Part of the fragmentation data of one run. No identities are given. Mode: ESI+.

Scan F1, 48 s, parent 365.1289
216.8956  999
315.9112  956
344.1699  935
232.1541  872
302.1406  850
334.3343  786
205.1237  680
323.0618  680
267.9216  638
362.7280  383
309.9890  340
327.2177  298

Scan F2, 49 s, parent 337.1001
337.1044  999
115.9818  202
120.0771  202
204.9643  196
332.7642  173
253.9471  162
170.9712  115
312.0883  64
323.2302  52
265.1079  35

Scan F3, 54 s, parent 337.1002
337.1051  999
111.1190  239
303.0588  234
302.9514  229
95.0846  213
206.0774  208
282.0774  161
333.1352  161
228.9422  135
335.2127  83

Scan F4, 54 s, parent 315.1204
105.0322  999
194.0300  958
283.1012  877
149.0624  673
156.0609  326

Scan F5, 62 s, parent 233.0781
233.0778  999
161.9661  239
215.0793  192
231.1456  183
144.0100  169
213.0526  160
197.0160  155
212.0978  141
207.0441  127
189.0441  117
203.1164  84

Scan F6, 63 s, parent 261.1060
261.1090  999
149.0035  178
220.9445  158
247.9497  149
250.0697  149
259.1148  149
194.0320  142
173.0173  129
221.0835  129
171.9743  113
143.1082  103
259.0563  103
208.8776  97
219.0846  42

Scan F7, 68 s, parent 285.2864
159.1414  999
265.2601  982
253.1166  914
205.1951  779
188.0736  694
247.2173  677
243.2464  644
245.0938  559
224.0860  491
265.0689  491
136.0754  474
264.9102  356

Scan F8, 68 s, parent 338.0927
312.2428  999
208.1479  920
336.2769  842
288.8730  822
299.0901  783
226.1106  744
201.0366  686
319.2845  587
209.9523  529
336.2149  333

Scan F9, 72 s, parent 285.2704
194.0904  999
131.1088  981
251.1980  925
244.9877  870
181.0570  851
158.9656  685
283.1540  611
177.1044  185

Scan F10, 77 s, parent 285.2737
283.1343  999
207.0068  978
141.0043  916
220.0612  874
159.1415  812
267.1568  812
283.0706  812
143.1037  791
149.1326  687
183.1091  666
215.0238  416
267.1275  208
103.9172  125
146.1676  125

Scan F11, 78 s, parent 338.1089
296.8815  999
319.2893  999
336.3470  908
110.9638  891
213.2039  763
204.1221  727
296.1652  727
313.1974  727
181.0790  636
282.8903  636
197.0302  527
211.1021  454
335.4132  418
335.0889  291

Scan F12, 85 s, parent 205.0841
188.0702  999
146.0545  635
116.9785  540
184.9668  527
159.9686  513
170.0615  445
119.0260  419

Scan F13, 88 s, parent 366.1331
277.0323  999
285.2787  925
342.0469  869
252.1300  721
207.0098  648
332.2238  610
207.0957  592
359.1025  592
258.0873  555
359.0761  462
241.0385  185
145.9825  111
301.3355  111
335.3510  111

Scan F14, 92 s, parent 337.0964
309.8940  999
244.9596  959
315.0024  839
275.0771  819
220.9416  739
226.9431  739
242.0277  500

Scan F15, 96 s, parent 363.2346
201.0596  999
177.0651  841
253.1487  806
359.2383  789
250.0827  771
250.0903  666
357.2643  666
243.1041  631
345.2347  526
345.2606  386

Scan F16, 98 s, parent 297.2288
257.2493  999
128.1449  508
237.1143  473
183.0952  401
281.2450  401
167.1462  384
189.0794  384
141.1602  357
297.2307  357
134.9702  312
213.0349  285
259.2425  259
239.9331  250
222.8363  187

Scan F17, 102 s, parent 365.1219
215.9938  999
183.1037  949
282.8898  799
167.0666  774
361.7244  774
168.8464  325
239.1047  150

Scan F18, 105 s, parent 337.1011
337.1041  999
230.0423  142
155.9289  134
245.0783  131
282.1237  118
308.9177  110
104.9953  107
201.0762  102
275.1336  102
110.9909  96
223.0890  96
315.0028  96
286.9279  91
322.2146  88

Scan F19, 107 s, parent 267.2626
265.1409  999
187.1495  954
157.0917  204

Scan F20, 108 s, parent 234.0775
194.1240  999
193.0717  792
191.0168  637
212.9393  603
145.9584  413

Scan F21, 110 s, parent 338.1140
331.2088  999
165.0866  888
126.1298  821
338.1179  821
117.8889  688
183.0905  644
226.1109  644
334.3713  644
179.0650  377

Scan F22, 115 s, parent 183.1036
159.9693  999
140.0535  526
84.9920  494
143.9956  494
98.9562  440
113.0194  430
156.1403  398
118.9413  387
141.9585  387
181.0920  333
159.8378  236
160.0190  118

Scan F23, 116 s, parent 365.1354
365.1362  999
314.8826  234
192.8779  191
342.2378  183
270.7439  157
327.0414  136
335.1646  136
360.1210  115
311.2202  89
141.1745  81
361.2739  81
143.1513  26
209.9004  26

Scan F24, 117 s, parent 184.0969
141.9576  999
184.0961  589
142.9656  508
153.0518  392
182.0816  384
114.9296  312
145.9630  294
165.0940  286
161.9685  223
134.0607  54

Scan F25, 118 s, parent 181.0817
142.9631  999
129.8833  759
139.9803  721
159.9651  721
146.9385  703
126.9199  684
141.9559  666
160.9720  666
140.9593  647
122.0699  629

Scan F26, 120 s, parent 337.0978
110.0033  999
157.0817  803
291.0285  803
89.1180  770
271.9766  737
335.1719  688
100.1118  672
269.0533  606
308.9001  606
313.2072  606
324.0714  606
158.9607  590
185.0100  590
261.1463  590

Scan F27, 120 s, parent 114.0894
114.0915  999
88.3044  351
111.9722  310
109.6404  303

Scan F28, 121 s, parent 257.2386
137.0197  999
223.9340  931
139.1175  847
237.2186  830
143.9979  779
241.1432  626
181.0946  542
255.2394  254
246.3074  102

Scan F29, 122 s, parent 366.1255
319.0349  999
327.2028  737
347.0331  737
317.9480  720
338.0012  704
277.9431  622
311.7536  589
159.1662  426
338.0269  344

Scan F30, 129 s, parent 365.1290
318.0871  999
254.8867  954
337.8702  863
336.1821  840
283.1375  818
224.8583  795
285.0060  749
252.1075  659
327.0342  659
363.1793  545

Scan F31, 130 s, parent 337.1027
337.1031  999
204.0502  142
147.1169  139
316.9516  136
225.1057  133
278.2452  125
335.2336  122
151.0953  113
321.3179  107
264.0778  104
312.0454  101
184.9935  98
335.1531  95
331.0375  92

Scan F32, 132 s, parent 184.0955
141.9576  999
159.9659  580
181.9794  569
143.0558  537
112.9578  505
184.0982  505
167.1049  462
109.0638  451
97.9677  419
100.9259  408
144.9571  355
143.9523  344
143.9977  344
142.9630  161

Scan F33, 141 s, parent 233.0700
215.0856  999
195.9199  850
126.8732  829
92.9138  723
192.9863  723
205.1985  723
203.0685  702
209.9615  638
93.1096  489
231.1400  276

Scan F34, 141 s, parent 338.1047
338.1093  999
244.9968  941
307.3811  764
336.2778  745
316.1350  666
183.0988  627

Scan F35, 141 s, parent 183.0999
183.0974  999
141.9613  522
109.1037  462
147.0186  410
159.9791  410
167.9480  410
123.0442  373
181.0871  373
143.9625  328
152.0418  328
97.9827  313
156.1378  306
97.9670  283
137.0410  209

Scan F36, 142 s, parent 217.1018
217.1021  999
183.1039  400
155.1199  377
144.0865  353
197.0217  353
187.9266  307
163.1259  200
139.0755  184

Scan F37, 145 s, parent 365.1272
351.1617  999
100.9920  538
202.9433  538
243.0975  525
234.1631  487
134.0446  435
257.8121  435
299.0110  435
181.0893  397
122.0766  384
84.9901  307
122.9954  282
333.1419  192
299.1280  141

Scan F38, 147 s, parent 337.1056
337.1042  999
256.1050  131
203.0650  124
281.7826  117
335.1754  104
313.2247  101
184.9422  97
223.0978  90
149.1325  83
335.0989  79
225.1060  77
335.2301  77
193.0216  36
233.9893  34

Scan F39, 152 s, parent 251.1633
183.0636  999
171.0964  844
211.9879  792
249.0788  741
167.0257  706
193.9801  706
251.1609  706
245.9645  551
136.0130  534
197.7740  500
74.8876  482

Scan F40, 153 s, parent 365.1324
365.1353  999
299.1556  103
167.1824  94
197.2143  89
303.0772  89
306.2614  87
167.0692  81
319.1673  81
236.9307  80
318.0518  80
354.2719  80
110.0702  78
123.1146  78
240.0413  76

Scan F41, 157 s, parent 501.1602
125.0569  999
284.1501  999
297.1453  976
407.1531  976
300.1411  908
307.0352  908
337.0698  885
401.9409  885
225.1093  863
223.0922  749
226.9796  749
413.1510  727
415.0262  681
323.0980  658

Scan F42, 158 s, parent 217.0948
217.0976  999
95.0884  456
107.9672  447
193.0938  438
144.0792  359
200.0672  359
183.1038  350
181.1162  307

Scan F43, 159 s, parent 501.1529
311.2623  999
289.1133  896
193.1959  861
211.0033  758
167.0742  672
203.8487  654
156.9470  620
283.1508  568
387.1865  534
444.1418  500
331.8823  465
466.0796  448
339.0675  362
467.8817  345

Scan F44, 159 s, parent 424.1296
225.1121  999
265.0689  692
291.0828  605
280.0780  482
110.9783  421
119.0498  421
267.1208  403
77.8897  359
337.0877  359
123.0472  350
223.0949  350
169.0533  333
225.0882  324
318.0338  324

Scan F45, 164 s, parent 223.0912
223.0936  999
181.0414  381
207.1414  355
179.0411  315
123.0419  302
177.0625  302
135.0190  283
196.1064  276
95.0846  223
133.0420  223
182.9774  210
197.8607  197
208.2488  138
133.0672  112

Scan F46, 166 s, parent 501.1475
212.0314  999
183.0986  901
282.2379  882
297.1319  842
457.1263  803
209.0740  764
301.1319  745
433.1588  745
463.1933  745
300.1656  686
260.0545  666
299.1871  646
374.0746  568
409.1440  568

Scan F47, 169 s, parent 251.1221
251.1227  999
209.0252  217
249.0960  213
229.0748  204
249.1369  204
227.9916  176
235.1332  176
249.1589  166

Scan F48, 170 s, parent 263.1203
261.1314  999
261.1066  912
184.9995  475
242.0796  475
260.0993  437
263.1220  427
135.0537  398
173.0493  378
177.1261  378
223.0553  378
219.1501  349
245.1347  349
261.1790  349
125.0992  301

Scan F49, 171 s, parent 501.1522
501.1544  999
137.0590  124
499.4017  84
267.1534  73
243.0013  71
164.0242  70
175.1236  69
365.1582  63
483.2901  63
267.1141  61
315.2076  60
329.1468  60
241.1123  59
305.1545  59

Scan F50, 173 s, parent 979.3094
501.1612  999
502.1602  290
529.4731  252
185.0832  238
399.1920  238
441.1772  238
369.1168  224
511.1682  219
546.9962  205
292.0481  200
668.1968  195
805.1884  195
303.1414  190
595.1919  190

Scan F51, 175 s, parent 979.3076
501.1582  999
502.1642  320
503.1496  105
501.3668  94
404.0864  83
216.9749  81
497.1229  81
571.2038  81
727.1432  80
369.2011  76
423.1261  72
602.1024  72
249.8154  70
274.0849  70

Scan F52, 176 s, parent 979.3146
501.1565  999
502.1646  284
375.9704  241
140.1336  217
498.1574  209
433.0712  205
652.1346  205
194.0546  182
432.9470  170
685.2572  166
736.6793  166
309.8911  162
323.1658  162
595.4106  162

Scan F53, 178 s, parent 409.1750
405.6729  999
196.1315  908
280.1718  893
310.0562  863
407.0209  863
352.0729  833
209.0904  787
213.0760  772
251.0189  757
360.2539  727
388.2768  727
390.0948  666
180.1641  651
187.1117  636

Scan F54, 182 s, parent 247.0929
144.0555  999
211.1377  714
232.0667  688
166.9897  649
227.1298  649
203.0769  610
215.1321  610
187.0927  584
198.0708  584
181.9451  558
191.1050  558
247.0926  545
159.0790  532
245.1006  493

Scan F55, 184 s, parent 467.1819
283.1496  999
112.9581  515
197.1250  494
307.1364  484
251.1259  473
153.1283  463
445.6915  463
133.0511  452
169.0664  452
337.1136  452
417.0927  442
168.0560  431
464.1786  421
181.9637  410

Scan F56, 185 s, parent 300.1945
300.1958  999
257.2406  397
193.1370  360
281.1364  242
285.8032  242
298.1205  230
145.0533  222
283.1210  213
215.1086  192
174.1296  188
121.0672  184
235.0138  180
181.0466  171
213.1572  171

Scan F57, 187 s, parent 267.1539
267.1564  999
265.1394  347
207.0967  202
265.1630  175
249.1090  167
211.7529  144
188.0737  134
129.0696  131
251.1226  129
213.0989  124
239.0278  124
169.0663  121
171.0389  119
189.1297  119

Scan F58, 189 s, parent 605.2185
605.2217  999
297.1687  484
351.1613  423
265.0978  407
98.9165  384
293.1236  384
325.1146  369
287.0556  353
428.8807  353
367.1611  330
395.1693  330
263.1247  300
263.1473  292
488.1762  292

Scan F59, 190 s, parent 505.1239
253.1488  999
181.0495  868
137.0596  851
165.0965  835
215.1058  803
487.2108  770
365.1475  720
192.1410  655
247.0770  622
502.2935  622
283.1246  573
279.1267  540
297.1696  524
375.1378  524

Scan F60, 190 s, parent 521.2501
521.2553  999
267.1572  524
519.1569  432
175.0660  347
465.0800  347
294.1613  340
211.0963  333
417.0972  333
471.3246  333
254.9094  326
98.0674  319
283.1447  305
393.1395  290
157.0770  283

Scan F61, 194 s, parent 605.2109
265.0924  999
602.1909  999
371.6690  915
258.1613  898
380.6516  847
220.0322  830
416.1429  812
325.0585  796
361.1199  796
567.8043  796
293.1310  762
150.0678  745
400.2118  745
442.0944  728

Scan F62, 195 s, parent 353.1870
351.1796  999
320.1002  874
329.1082  794
265.0827  562
311.0870  526
228.1270  500
150.0312  473
117.0757  446
107.0532  410
350.7041  410
320.1859  384
337.1733  384
347.7508  384
181.0898  375

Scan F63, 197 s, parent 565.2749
565.2817  999
563.1291  402
307.1469  254
389.1084  245
486.8634  241
181.0466  237
325.1569  237
251.0345  203
307.0737  195
374.3592  195
179.0011  190
265.1341  190
365.0826  190
102.1254  186

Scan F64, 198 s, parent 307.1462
307.1469  999
180.0144  470
191.1489  427
305.1703  410
147.1125  393
136.0802  384
263.1285  384
273.0941  384
113.0173  367
305.1294  333
152.0490  324
227.1446  316
235.1237  316
140.0842  307

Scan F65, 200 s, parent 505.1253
505.1303  999
280.0881  349
133.0854  313
263.1283  301
338.0826  289
187.0679  283
181.0572  253
191.1377  253
463.1111  247
124.0550  235
107.0817  229
307.1711  229
209.1499  217
279.0930  211

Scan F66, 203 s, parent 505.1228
209.1572  999
407.1698  670
438.6651  670
173.0992  597
445.1754  597
503.1953  560
149.1232  548
225.0022  548
343.1414  548
281.1423  536
293.1246  536
374.2249  536
295.1488  524
124.9925  500

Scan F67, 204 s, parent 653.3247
307.1514  999
369.2208  904
337.1062  844
323.1415  808
602.6216  678
148.0533  630
499.2297  630
558.3114  630
313.1096  618
149.9118  583
192.9200  583
247.9759  583
393.1517  583
260.1414  547

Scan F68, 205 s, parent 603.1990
248.2988  999
420.1396  940
365.1486  921
365.1897  882
409.1685  882
502.1335  862
349.1812  842
319.1005  823
403.1517  823
197.0862  803
205.8548  803
246.0490  784
323.1487  784
394.2061  784

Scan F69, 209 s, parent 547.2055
267.1604  999
545.2883  961
545.1964  698
307.1526  582
543.7712  563
364.6721  534
544.2038  524
545.5596  524
284.0698  485
216.1228  475
94.8867  466
253.1076  466
306.1433  456
193.0220  437

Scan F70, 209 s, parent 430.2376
267.1622  999
279.1034  704
99.0415  666
115.0389  615
420.8941  615
137.0712  563
216.1263  563
268.1535  538
335.1033  525
367.1202  525
159.0619  500
298.2068  500
360.9984  500
135.0838  487

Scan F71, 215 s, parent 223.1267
223.1272  999
184.0638  509
189.0932  463
75.9383  400
193.0541  400
213.1134  400
178.0916  390
121.0781  381
159.9661  363
165.0583  363
132.0564  354
174.0270  345
177.0888  345
192.0469  336

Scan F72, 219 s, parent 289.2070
170.1519  999
247.0732  312
243.2091  307
92.0083  285
209.1109  273
271.1008  268
249.0607  262
245.0563  234
269.1446  234
215.0498  223
246.1230  218
227.0512  195
151.8279  184
244.1847  184

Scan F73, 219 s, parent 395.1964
395.1969  999
393.2253  459
393.1863  412
253.0627  349
298.6770  331
267.0264  320
295.1548  314
333.1707  285
348.0986  285
210.1137  226
261.0369  226
356.1208  221
341.1854  209
359.2234  197

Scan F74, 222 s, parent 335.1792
335.1813  999
133.0372  263
319.2988  245
253.1483  241
161.1059  236
295.3602  227
141.0468  223
250.1583  213
189.1260  209
333.0474  200
333.1837  200
141.0208  191
258.0806  191
110.9825  186

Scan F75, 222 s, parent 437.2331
181.0486  999
435.2380  788
211.1277  677
276.1018  644
259.2010  599
204.0790  577
405.1352  577
408.7246  566
434.1693  566
386.1378  544
391.1917  544
255.0170  522
286.0284  511
322.0646  511

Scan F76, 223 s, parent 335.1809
335.1833  999
333.1776  460
184.0715  251
145.0457  246
137.0987  242
75.1027  223
332.6765  223
127.1059  214
129.0589  214
319.2733  200
119.0497  195
225.1416  195
188.1116  177
319.1427  177

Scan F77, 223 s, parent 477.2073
193.1182  999
161.0602  916
398.8693  916
457.2268  916
151.0396  899
456.1847  899
382.0608  833
237.0896  816
375.2136  799
388.3029  782
267.1172  749
285.0963  749
317.0155  733
475.6973  733

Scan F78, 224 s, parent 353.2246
353.2287  999
351.2042  217
351.1770  181
259.0817  154
209.1048  128
137.0986  125
129.0565  118
216.0869  116
293.1266  113
295.1474  113
238.9994  109
250.1891  109
201.0192  106
335.1967  106

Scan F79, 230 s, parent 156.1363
116.9852  999
154.0855  963
143.0706  803
146.0258  750
154.1226  714
79.9284  660
127.1108  625
143.8358  339
140.0230  303

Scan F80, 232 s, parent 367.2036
183.1487  999
367.2081  624
365.1358  466
365.1962  233
309.1695  169
251.1308  151
329.1831  138
156.1340  131
133.0694  127
159.0210  122
287.1506  122
314.2227  122
183.0337  115
223.1397  113

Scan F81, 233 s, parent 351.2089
349.1960  999
129.0388  405
246.1235  297
331.2050  297
317.0128  280
349.0995  274
298.1892  268
128.8942  263
336.0292  263
334.2074  251
176.9379  240
293.1276  228
333.2101  228
165.0865  223

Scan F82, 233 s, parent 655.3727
655.3730  999
337.1027  447
367.2059  352
653.3062  335
280.2849  312
317.2290  307
133.0786  296
245.1377  296
607.6243  290
213.0874  285
516.2889  279
645.8526  279
561.1592  273
181.0466  262

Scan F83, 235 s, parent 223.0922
180.0759  999
159.1216  960
195.1210  960
181.1298  901
205.1127  823
223.0927  764
135.0815  744
163.1082  744
207.1271  725
134.9635  627

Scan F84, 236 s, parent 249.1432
249.1442  999
187.0737  185
209.9816  174
233.1565  166
105.0343  158
142.0796  158
145.1038  150
239.1482  139
177.1315  135
223.0954  131
230.0820  131
247.1240  123
133.9803  120
207.1532  112

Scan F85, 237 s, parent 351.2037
349.2029  999
238.1275  540
207.0616  486
233.0563  486
142.0749  477
332.1479  468
335.1546  441
293.1465  423
111.0331  405
125.0637  405
204.1051  405
267.1150  405
277.1452  405
133.0650  387

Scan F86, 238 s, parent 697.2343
697.2430  999
697.2361  586
695.2357  496
588.3663  473
320.1964  443
211.0791  398
302.1207  390
571.8092  376
304.8355  360
499.3185  360
102.0451  346
123.0442  346
181.0479  346
262.0903  346

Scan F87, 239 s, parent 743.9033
743.9100  999
133.0903  489
740.6981  475
462.2045  404
184.0696  397
299.1356  397
620.6366  397
741.4321  390
628.1564  375
631.2131  375
475.2652  354
602.1915  347
639.0682  347
292.0999  340

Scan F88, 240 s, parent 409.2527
409.2487  999
407.2066  858
407.2347  799
296.1173  752
349.1625  717
364.0380  693
396.9255  658
310.1160  646
271.0296  623
159.0715  599
229.0929  564
291.2093  564
389.2346  564
201.1218  552

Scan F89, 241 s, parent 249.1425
206.1004  999
247.1022  814
116.0614  799
135.0578  768
187.0656  768
236.9679  738
197.0219  707
191.0749  691
247.1410  691
149.0989  676
232.1517  676
142.0109  661
147.1223  661
105.0731  645

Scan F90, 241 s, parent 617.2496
617.2584  999
538.7291  148
614.3455  114
450.5036  112
260.1252  110
295.1557  108
607.3701  108
293.1860  102
303.0693  100
185.0457  96
219.0737  96
396.2279  96
573.1378  96
304.1687  94

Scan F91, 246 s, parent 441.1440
405.1989  999
439.2284  937
291.2050  921
392.7163  843
325.2045  812
123.0085  796
141.0892  796
439.2705  796
171.0283  749
353.1484  733
369.2542  733
139.1033  718
263.0796  718
295.1992  718

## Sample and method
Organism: Homo sapiens
Mass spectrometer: maXis
Study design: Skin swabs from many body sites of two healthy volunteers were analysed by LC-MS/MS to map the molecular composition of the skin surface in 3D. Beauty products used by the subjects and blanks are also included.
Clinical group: healthy
Extract: ethanol-water (1:1)
Material: skin swab
Method: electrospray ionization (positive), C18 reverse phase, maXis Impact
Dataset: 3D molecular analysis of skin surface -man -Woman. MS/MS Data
